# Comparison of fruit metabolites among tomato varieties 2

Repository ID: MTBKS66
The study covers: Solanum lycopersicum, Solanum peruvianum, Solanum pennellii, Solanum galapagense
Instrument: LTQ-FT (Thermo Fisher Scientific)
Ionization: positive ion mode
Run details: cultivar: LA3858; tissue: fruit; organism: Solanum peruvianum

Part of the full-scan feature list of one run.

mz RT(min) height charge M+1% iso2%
1361.275 0.22 9.7e3 - - -
810.347 0.25 7.0e3 2 56 -
818.920 0.33 8.0e4 - - -
540.615 0.33 7.0e4 3 73 -
570.328 0.33 4.4e4 - - -
810.378 0.33 3.6e4 1 28 -
415.201 0.33 1.4e4 - - -
539.616 0.33 1.4e4 - - -
376.034 0.33 8.6e3 - - -
1101.621 0.33 5.8e3 - - -
821.407 0.52 5.7e3 - - -
818.395 0.52 4.5e3 - - -
267.948 0.52 4.4e3 - - -
625.278 0.54 7.1e3 - - -
1123.641 0.54 5.7e3 - - -
308.021 0.54 2.8e3 - - -
215.848 0.60 7.7e3 - - -
553.253 0.60 7.4e3 - - -
810.848 0.60 5.0e3 - - -
811.451 0.62 6.9e3 - - -
265.950 0.62 6.8e3 - - -
311.998 0.62 5.4e3 - - -
579.271 0.62 5.2e3 - - -
821.914 0.65 5.5e3 - - -
811.885 0.70 5.5e3 - - -
1218.516 0.70 4.8e3 - - -
819.923 0.73 6.4e3 - - -
236.184 0.78 3.5e4 - - -
359.749 0.78 8.1e3 - - -
307.991 0.78 3.8e3 - - -
309.005 0.81 4.8e4 - - -
609.295 0.81 3.6e4 - - -
810.881 0.81 3.0e4 - - -
1140.660 0.81 1.3e4 - - -
310.997 0.81 4.8e3 - - -
415.200 0.84 1.5e4 - - -
1119.743 0.84 8.4e3 - - -
309.987 0.84 4.6e3 - - -
154.996 0.84 3.6e3 - - -
377.043 0.94 6.8e3 - - -
